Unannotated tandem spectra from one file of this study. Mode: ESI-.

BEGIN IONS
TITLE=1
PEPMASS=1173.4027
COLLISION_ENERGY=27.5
739.1890 100
593.1519 23
285.0405 20
284.0327 80
256.0374 4
255.0298 57
227.0346 27
145.0284 5
END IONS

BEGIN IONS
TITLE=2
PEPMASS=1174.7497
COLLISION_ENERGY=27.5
801.4733 5
800.4696 100
547.2510 8
521.2711 4
503.2620 4
327.2695 5
325.0170 5
119.0489 5
END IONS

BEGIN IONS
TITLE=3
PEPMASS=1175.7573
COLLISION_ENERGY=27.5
801.4764 100
800.4709 8
757.4866 15
731.5084 22
713.4974 22
329.2851 12
327.2695 14
END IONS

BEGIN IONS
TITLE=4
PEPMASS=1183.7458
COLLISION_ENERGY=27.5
813.4957 91
667.4590 30
649.4491 5
369.2437 100
325.2538 62
163.0391 12
145.0283 49
133.0648 5
121.0280 9
119.0489 36
117.0333 15
END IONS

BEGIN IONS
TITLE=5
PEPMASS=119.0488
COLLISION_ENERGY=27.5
119.0489 100
101.0230 3
93.0331 2
89.0229 2
87.0070 1
73.0280 5
72.9915 1
71.0123 18
59.0124 13
55.0175 1
END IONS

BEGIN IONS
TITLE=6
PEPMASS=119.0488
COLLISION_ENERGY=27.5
119.0489 100
101.0231 1
93.0331 3
91.0540 1
89.0230 1
73.0282 1
71.0124 4
59.0124 3
END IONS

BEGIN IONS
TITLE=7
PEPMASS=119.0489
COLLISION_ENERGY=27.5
119.0489 100
101.9225 1
101.0231 1
93.0332 3
77.0057 1
73.0280 2
71.0124 5
59.0124 8
END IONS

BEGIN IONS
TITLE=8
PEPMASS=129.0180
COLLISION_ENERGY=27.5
129.0181 12
113.9946 26
85.0281 100
72.9917 4
67.0175 6
57.0331 4
55.0174 4
END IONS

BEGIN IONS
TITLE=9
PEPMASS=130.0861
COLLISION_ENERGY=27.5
130.0862 100
88.0389 1
87.0075 1
85.0282 1
84.0804 1
82.0651 1
77.8987 1
END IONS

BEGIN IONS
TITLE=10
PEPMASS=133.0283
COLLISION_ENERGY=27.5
133.0282 56
115.0024 100
105.0331 4
95.0488 18
89.0383 4
89.0230 14
87.0437 27
87.0072 10
72.9917 17
71.0124 80
65.0019 8
59.0123 4
57.0331 5
END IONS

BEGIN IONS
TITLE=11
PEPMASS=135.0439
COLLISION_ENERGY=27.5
135.0439 100
107.0488 5
106.0410 2
89.0381 2
88.0575 1
END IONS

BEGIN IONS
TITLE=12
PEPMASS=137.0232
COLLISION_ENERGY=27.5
137.0232 45
93.0331 100
END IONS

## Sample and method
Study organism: Ginkgo biloba
Instrument: Q Exactive
Project: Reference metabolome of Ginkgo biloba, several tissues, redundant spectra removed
